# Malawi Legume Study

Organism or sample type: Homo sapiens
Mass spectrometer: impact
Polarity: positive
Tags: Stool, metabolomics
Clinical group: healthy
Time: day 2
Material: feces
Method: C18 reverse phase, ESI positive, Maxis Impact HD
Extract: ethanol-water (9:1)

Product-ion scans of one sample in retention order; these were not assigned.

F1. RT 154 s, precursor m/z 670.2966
• 126.056/95
• 138.053/119
• 163.075/93
• 197.015/78
• 204.092/82
• 261.122/63
• 286.961/67
• 288.926/84
• 328.109/63
• 337.103/188
• 353.087/91
• 366.153/63
• 537.533/65
• 544.876/61
• 547.042/71
• 622.030/1000
• 640.998/73
• 666.352/67

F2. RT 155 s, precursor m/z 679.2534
• 260.981/31
• 289.125/21
• 303.031/25
• 337.103/630
• 338.109/173
• 340.092/21
• 365.134/1000
• 366.140/329
• 367.133/33
• 395.962/31
• 464.094/42
• 512.156/25
• 589.217/23
• 594.677/21
• 608.753/24
• 609.766/22
• 622.021/24
• 624.520/21

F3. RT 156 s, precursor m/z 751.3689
• 126.055/147
• 138.054/807
• 168.066/331
• 169.066/82
• 181.100/138
• 186.075/131
• 204.089/435
• 205.092/120
• 366.137/1000
• 367.147/209
• 368.152/111
• 545.289/370
• 546.292/143
• 589.819/160
• 670.351/111
• 670.846/92
• 671.345/92
• 751.360/127

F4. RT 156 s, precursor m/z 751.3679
• 126.057/112
• 138.055/396
• 144.067/56
• 168.066/288
• 181.097/102
• 186.076/167
• 199.107/59
• 204.085/477
• 205.084/43
• 294.177/52
• 312.185/42
• 366.139/1000
• 367.141/167
• 426.232/50
• 545.293/260
• 546.291/59
• 670.341/62
• 751.365/73

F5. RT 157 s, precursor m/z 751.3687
• 138.055/550
• 139.056/42
• 168.065/162
• 169.066/38
• 171.115/60
• 181.097/113
• 186.076/159
• 199.108/80
• 204.085/550
• 227.173/50
• 295.176/51
• 366.139/1000
• 367.144/157
• 545.294/186
• 546.301/81
• 589.317/75
• 670.344/50
• 751.368/108

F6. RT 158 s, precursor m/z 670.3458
• 126.054/75
• 138.054/118
• 163.072/79
• 168.069/98
• 169.069/126
• 186.077/138
• 204.083/484
• 303.205/85
• 329.184/77
• 337.099/114
• 347.132/71
• 539.957/87
• 540.004/91
• 545.289/136
• 621.960/85
• 622.024/1000
• 623.034/181
• 641.002/142

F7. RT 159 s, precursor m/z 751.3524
• 126.053/197
• 138.054/342
• 139.059/161
• 168.065/387
• 171.110/216
• 186.074/161
• 199.106/142
• 200.116/194
• 204.086/1000
• 205.091/174
• 312.200/284
• 366.137/465
• 367.147/165
• 434.476/123
• 545.295/365
• 667.740/129
• 670.354/129
• 711.868/123

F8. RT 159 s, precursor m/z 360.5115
• 86.097/39
• 106.037/47
• 120.079/37
• 156.079/37
• 163.075/1000
• 164.080/137
• 199.102/38
• 200.151/35
• 255.978/48
• 259.122/35
• 263.101/64
• 281.234/35
• 287.208/38
• 290.169/37
• 297.680/47
• 297.996/42
• 317.984/63
• 322.654/44

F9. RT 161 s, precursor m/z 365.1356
• 86.097/16
• 105.041/20
• 115.072/19
• 122.057/15
• 167.106/18
• 175.026/15
• 187.098/19
• 208.055/14
• 219.142/19
• 223.119/18
• 230.849/28
• 272.108/18
• 279.170/23
• 331.161/14
• 359.121/18
• 359.244/17
• 363.159/16
• 365.135/1000

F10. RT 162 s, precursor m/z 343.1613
• 86.097/74
• 104.993/23
• 105.032/151
• 162.796/35
• 163.074/1000
• 164.081/149
• 186.087/23
• 202.121/20
• 213.159/83
• 215.021/24
• 234.100/24
• 247.987/21
• 262.141/22
• 295.111/24

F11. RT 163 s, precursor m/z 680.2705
• 337.105/761
• 338.106/114
• 365.089/38
• 365.134/1000
• 366.139/315
• 367.149/52
• 368.141/22
• 409.049/22
• 564.809/22

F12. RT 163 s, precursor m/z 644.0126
• 149.056/382
• 185.957/59
• 315.148/59
• 345.368/69
• 371.078/63
• 378.180/78
• 487.555/69
• 498.087/63
• 510.850/63
• 542.000/63
• 561.997/59
• 569.724/97
• 596.142/78
• 602.017/105
• 622.065/61
• 641.004/286
• 641.501/76
• 644.010/1000

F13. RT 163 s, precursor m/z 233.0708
• 95.047/1000
• 105.034/500
• 125.020/562
• 133.104/625
• 143.072/375
• 159.008/937
• 172.109/416
• 187.065/521
• 189.065/604
• 189.111/479
• 191.018/396
• 200.046/542
• 209.994/770
• 210.963/416
• 216.023/458
• 216.095/458
• 217.125/375
• 218.109/375

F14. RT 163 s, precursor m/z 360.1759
• 86.097/76
• 105.031/160
• 130.060/44
• 130.106/44
• 147.078/44
• 149.058/57
• 161.015/40
• 163.075/1000
• 164.057/42
• 164.081/120
• 208.033/44
• 212.104/48
• 245.052/40
• 279.957/50
• 281.058/58
• 291.063/42
• 348.026/63
• 358.181/58

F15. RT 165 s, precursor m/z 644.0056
• 149.060/171
• 150.065/49
• 165.999/50
• 228.923/43
• 282.085/38
• 315.117/44
• 329.108/40
• 334.146/39
• 337.103/50
• 351.418/49
• 359.240/39
• 419.075/49
• 569.782/59
• 602.014/75
• 603.031/50
• 640.999/141
• 641.960/39
• 644.009/1000

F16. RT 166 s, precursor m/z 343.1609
• 105.031/121
• 116.074/34
• 120.080/26
• 132.101/39
• 163.075/1000
• 163.110/33
• 164.080/110
• 184.162/30
• 204.141/35
• 213.128/28
• 213.159/40
• 255.118/29
• 269.169/28
• 270.116/34
• 283.095/48
• 295.154/29
• 328.197/32
• 341.272/61

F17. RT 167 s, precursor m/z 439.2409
• 119.050/265
• 147.023/120
• 147.046/869
• 148.047/114
• 197.009/128
• 204.101/1000
• 205.107/204
• 215.012/117
• 275.173/303
• 276.173/155
• 292.199/796
• 293.204/297
• 334.105/117
• 417.077/114
• 422.229/128
• 436.753/120
• 437.217/143
• 439.237/647

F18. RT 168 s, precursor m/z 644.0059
• 149.061/147
• 176.056/45
• 285.110/42
• 315.123/76
• 334.094/56
• 337.108/60
• 422.922/51
• 450.245/53
• 466.176/53
• 582.016/67
• 602.031/127
• 622.023/48
• 640.020/60
• 640.316/48
• 641.006/284
• 641.503/142
• 642.010/60
• 644.012/1000

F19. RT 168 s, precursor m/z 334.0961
• 105.034/63
• 106.038/24
• 149.059/1000
• 150.062/116
• 151.066/21
• 285.059/20
• 334.099/60

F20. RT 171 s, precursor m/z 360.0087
• 86.100/53
• 89.059/54
• 105.034/141
• 106.034/42
• 132.101/54
• 133.059/60
• 151.943/40
• 163.075/1000
• 164.086/103
• 165.079/42
• 181.058/47
• 222.919/53
• 227.180/74
• 236.060/69
• 237.139/43
• 287.944/54
• 332.939/42
• 345.107/56

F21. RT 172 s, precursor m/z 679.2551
• 337.105/585
• 338.103/62
• 339.107/34
• 365.136/1000
• 366.139/228
• 367.144/66

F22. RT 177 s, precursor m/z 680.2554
• 337.104/470
• 338.104/97
• 365.135/1000
• 366.138/153
• 367.146/29
• 424.196/20

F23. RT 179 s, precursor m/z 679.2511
• 270.937/27
• 296.991/28
• 315.921/21
• 337.105/530
• 338.108/148
• 339.104/32
• 365.137/1000
• 366.095/24
• 366.138/201
• 487.045/20
• 512.651/20

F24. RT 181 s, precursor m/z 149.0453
• 77.042/53
• 105.034/1000
• 105.959/45
• 106.050/47
• 107.061/37
• 131.892/71

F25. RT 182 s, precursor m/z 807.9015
• 126.053/180
• 138.056/288
• 168.062/261
• 186.074/363
• 204.087/275
• 362.973/119
• 366.137/1000
• 367.139/163
• 389.073/214
• 397.118/163
• 545.292/461
• 546.287/115
• 569.208/112
• 617.174/122
• 622.022/112
• 646.826/122
• 804.359/156
• 807.894/115

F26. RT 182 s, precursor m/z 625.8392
• 243.941/74
• 245.937/127
• 246.919/76
• 247.932/87
• 289.943/73
• 290.927/50
• 331.953/80
• 393.970/55
• 413.975/49
• 455.986/50
• 475.991/64
• 477.987/66
• 540.005/146
• 541.009/72
• 558.016/54
• 622.030/1000
• 623.031/969
• 624.033/184

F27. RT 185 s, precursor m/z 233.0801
• 99.984/35
• 112.005/42
• 151.052/39
• 152.977/31
• 160.985/33
• 173.088/35
• 197.010/91
• 207.017/52
• 209.039/42
• 209.062/150
• 210.958/44
• 215.025/191
• 233.077/1000

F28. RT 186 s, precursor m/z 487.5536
• 105.031/159
• 141.005/94
• 159.014/78
• 173.041/78
• 176.027/81
• 197.017/86
• 215.021/99
• 224.105/89
• 267.050/135
• 285.061/138
• 286.960/99
• 288.067/83
• 289.058/125
• 373.078/112
• 399.080/83
• 401.978/96
• 485.255/91
• 487.552/1000

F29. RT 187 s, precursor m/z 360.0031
• 105.034/386
• 163.075/1000
• 164.082/180
• 195.121/43
• 210.934/43
• 216.092/50
• 254.079/57
• 267.103/43
• 285.095/44
• 302.957/43
• 321.061/69
• 327.173/39
• 339.380/55
• 340.070/52
• 341.136/41
• 341.676/43
• 343.875/57
• 358.226/53

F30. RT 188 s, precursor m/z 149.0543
• 105.034/1000
• 106.034/83
• 108.053/36

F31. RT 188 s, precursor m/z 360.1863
• 103.061/74
• 105.033/576
• 125.096/92
• 131.084/83
• 163.075/1000
• 163.110/80
• 164.078/261
• 165.133/101
• 209.978/71
• 229.106/77
• 232.915/68
• 237.132/74
• 268.137/74
• 270.954/80
• 277.048/92
• 295.103/71
• 297.059/71
• 326.232/116

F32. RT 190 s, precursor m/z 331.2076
• 105.032/59
• 149.059/1000
• 150.063/105
• 331.208/413

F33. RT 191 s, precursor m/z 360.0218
• 99.043/82
• 105.032/177
• 106.037/52
• 149.015/52
• 155.073/54
• 163.076/1000
• 164.080/131
• 165.082/50
• 171.095/69
• 173.984/82
• 189.074/52
• 212.139/54
• 240.966/82
• 252.811/69
• 282.056/65
• 285.168/58
• 319.100/60
• 339.003/56

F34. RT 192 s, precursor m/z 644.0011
• 145.050/130
• 149.061/207
• 220.059/105
• 228.091/99
• 269.134/96
• 309.956/91
• 337.096/146
• 355.203/94
• 365.145/96
• 470.723/91
• 500.041/96
• 502.936/127
• 510.943/96
• 515.421/94
• 602.016/116
• 603.028/107
• 641.004/372
• 644.010/1000

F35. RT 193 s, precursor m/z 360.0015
• 105.034/129
• 133.094/38
• 149.055/38
• 151.153/49
• 159.999/42
• 163.073/1000
• 164.078/106
• 181.082/35
• 200.119/35
• 269.955/52
• 275.152/49
• 296.972/42
• 323.231/54
• 326.219/38
• 339.015/63
• 339.126/45
• 339.650/58
• 358.065/58

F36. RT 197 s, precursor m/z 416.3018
• 100.074/56
• 123.116/77
• 151.076/70
• 171.066/68
• 173.049/58
• 199.091/75
• 201.166/85
• 223.045/63
• 230.075/58
• 265.069/60
• 271.077/56
• 284.029/58
• 288.962/56
• 303.862/56
• 351.043/94
• 381.239/63
• 414.281/104
• 416.299/1000

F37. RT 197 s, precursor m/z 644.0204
• 99.081/53
• 149.058/198
• 173.111/54
• 174.908/66
• 175.116/61
• 207.126/56
• 291.070/48
• 316.353/56
• 337.104/68
• 425.082/59
• 500.022/51
• 602.026/114
• 622.356/56
• 628.250/54
• 640.998/145
• 641.337/76
• 641.503/76
• 644.011/1000

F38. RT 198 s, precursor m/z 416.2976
• 125.083/105
• 133.108/108
• 137.131/102
• 149.060/140
• 149.135/73
• 187.080/108
• 245.941/102
• 284.002/87
• 287.152/87
• 305.154/93
• 315.104/67
• 334.091/73
• 339.213/67
• 358.165/67
• 371.249/87
• 396.342/70
• 414.288/90
• 416.299/1000

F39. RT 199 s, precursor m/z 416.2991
• 85.028/93
• 89.060/69
• 123.117/110
• 129.096/71
• 130.055/69
• 133.976/56
• 143.106/73
• 144.081/60
• 149.051/86
• 153.087/69
• 159.002/71
• 167.039/71
• 215.023/69
• 224.968/78
• 233.140/69
• 323.110/62
• 364.171/73
• 416.298/1000

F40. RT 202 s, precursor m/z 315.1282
• 105.033/113
• 149.059/1000
• 150.062/103

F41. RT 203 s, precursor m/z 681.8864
• 261.192/20
• 286.083/22
• 313.036/22
• 337.102/559
• 338.106/94
• 342.171/20
• 364.196/31
• 365.083/28
• 365.136/1000
• 366.087/21
• 366.140/269
• 374.087/21
• 446.951/20
• 557.485/21

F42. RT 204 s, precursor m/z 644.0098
• 149.060/180
• 215.009/45
• 237.981/42
• 242.939/46
• 252.928/45
• 298.155/43
• 337.102/70
• 337.321/43
• 466.973/45
• 550.005/52
• 552.909/45
• 602.031/156
• 602.962/43
• 606.141/54
• 640.995/94
• 641.505/148
• 642.011/47
• 644.012/1000

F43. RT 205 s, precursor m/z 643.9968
• 136.074/355
• 149.061/943
• 200.017/262
• 204.998/318
• 221.993/290
• 228.971/280
• 257.216/262
• 315.129/560
• 320.259/271
• 336.869/318
• 338.017/355
• 557.253/299
• 570.229/290
• 602.013/327
• 623.052/318
• 641.005/1000
• 641.379/402
• 641.480/505

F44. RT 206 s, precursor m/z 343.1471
• 105.035/353
• 106.035/45
• 118.087/34
• 149.073/41
• 163.075/1000
• 164.072/147
• 194.083/23
• 207.002/38
• 211.103/26
• 211.148/37
• 227.163/29
• 245.076/25
• 245.968/27
• 257.086/25
• 263.081/43
• 285.139/23
• 301.926/26
• 343.147/33

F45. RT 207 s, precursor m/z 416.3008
• 84.081/106
• 107.086/73
• 119.085/85
• 121.101/115
• 123.114/163
• 125.058/97
• 131.037/79
• 148.110/94
• 152.109/73
• 172.071/91
• 181.122/82
• 225.096/100
• 231.027/79
• 231.143/85
• 249.901/82
• 268.905/76
• 401.269/85
• 416.298/1000

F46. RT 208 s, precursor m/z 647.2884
• 279.042/43
• 337.104/1000
• 338.107/118
• 423.086/32
• 441.090/36
• 497.081/55
• 644.006/30
• 647.292/60

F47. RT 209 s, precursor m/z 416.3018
• 85.030/66
• 109.101/93
• 123.115/77
• 135.118/77
• 143.978/82
• 144.077/80
• 160.009/64
• 185.015/58
• 191.027/64
• 193.156/93
• 235.160/72
• 278.982/74
• 291.014/74
• 325.978/82
• 405.682/88
• 414.285/64
• 414.720/85
• 416.304/1000

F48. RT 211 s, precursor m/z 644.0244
• 112.144/500
• 163.075/460
• 231.094/395
• 273.093/658
• 287.057/434
• 318.165/395
• 397.743/421
• 408.989/408
• 433.330/513
• 466.192/421
• 507.387/408
• 553.200/408
• 554.938/421
• 640.990/487
• 641.301/408
• 641.355/1000
• 641.810/473
• 642.370/447

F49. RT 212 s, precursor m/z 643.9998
• 149.058/341
• 157.102/318
• 183.108/329
• 262.046/353
• 283.250/329
• 311.951/459
• 333.161/353
• 336.088/459
• 351.010/353
• 562.005/329
• 566.794/376
• 587.986/376
• 602.034/953
• 640.778/376
• 640.990/764
• 641.300/376
• 641.346/1000
• 641.507/471

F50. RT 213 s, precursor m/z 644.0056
• 95.087/65
• 149.061/112
• 315.133/95
• 327.183/72
• 337.106/112
• 371.995/86
• 391.109/59
• 393.116/59
• 435.244/76
• 569.873/74
• 584.208/59
• 602.022/171
• 606.208/61
• 639.961/65
• 641.005/137
• 641.347/213
• 641.505/65
• 644.008/1000

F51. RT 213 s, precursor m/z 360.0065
• 105.034/324
• 129.098/67
• 163.075/1000
• 164.076/115
• 209.947/57
• 220.068/91
• 229.037/57
• 232.931/67
• 240.003/55
• 255.076/74
• 267.123/53
• 283.091/53
• 294.314/64
• 314.069/67
• 325.244/53
• 341.263/64
• 349.010/67
• 358.197/60

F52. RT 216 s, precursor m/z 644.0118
• 127.056/54
• 149.059/255
• 183.947/61
• 253.079/54
• 261.021/61
• 266.982/56
• 288.844/61
• 312.214/54
• 315.129/86
• 334.101/213
• 337.104/113
• 413.931/69
• 485.528/61
• 521.970/65
• 527.865/63
• 602.009/106
• 640.990/152
• 644.007/1000

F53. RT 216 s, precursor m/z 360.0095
• 105.034/151
• 137.063/75
• 157.105/68
• 163.075/1000
• 164.079/345
• 179.002/75
• 180.077/60
• 185.084/57
• 192.951/86
• 199.069/73
• 201.055/107
• 208.013/60
• 252.044/62
• 265.143/83
• 289.096/62
• 301.200/65
• 344.148/60
• 357.988/78

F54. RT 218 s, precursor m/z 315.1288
• 105.035/113
• 149.060/1000
• 150.062/154

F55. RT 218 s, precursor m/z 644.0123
• 149.039/106
• 149.062/162
• 161.136/92
• 219.016/142
• 279.082/89
• 315.121/87
• 334.172/89
• 337.101/120
• 391.074/126
• 515.092/89
• 560.319/98
• 583.303/84
• 602.021/103
• 622.025/173
• 641.006/277
• 641.501/131
• 641.593/103
• 644.009/1000

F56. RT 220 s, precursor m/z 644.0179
• 91.041/107
• 110.071/86
• 149.060/138
• 150.058/142
• 170.906/91
• 253.169/75
• 280.780/79
• 338.105/105
• 365.145/100
• 393.971/75
• 419.169/72
• 517.213/93
• 527.542/105
• 566.553/75
• 629.025/89
• 641.006/126
• 641.506/154
• 644.011/1000

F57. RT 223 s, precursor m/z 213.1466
• 84.961/76
• 105.034/73
• 114.137/82
• 125.985/130
• 143.994/63
• 162.008/54
• 170.977/54
• 207.951/69
• 213.145/1000

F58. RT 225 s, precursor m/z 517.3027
• 126.021/225
• 159.118/76
• 185.131/70
• 199.146/64
• 208.065/68
• 209.133/90
• 227.143/104
• 227.178/61
• 241.193/62
• 319.240/161
• 337.251/323
• 338.254/64
• 462.265/1000
• 463.270/219
• 464.267/71
• 480.278/404
• 481.280/114
• 498.288/86

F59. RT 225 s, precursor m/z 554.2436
• 163.076/45
• 177.059/38
• 284.025/49
• 335.062/38
• 337.107/72
• 434.964/51
• 482.205/38
• 496.062/36
• 500.217/169
• 501.224/59
• 518.222/135
• 519.226/83
• 525.600/38
• 536.238/181
• 537.230/51
• 538.008/39
• 538.273/68
• 554.246/1000

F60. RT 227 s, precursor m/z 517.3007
• 126.021/156
• 185.132/47
• 199.148/54
• 208.065/71
• 209.131/70
• 213.164/65
• 227.142/80
• 241.193/44
• 319.242/63
• 337.253/325
• 338.258/52
• 462.267/1000
• 463.268/290
• 464.269/72
• 480.279/372
• 481.282/90
• 498.287/86
• 499.293/50
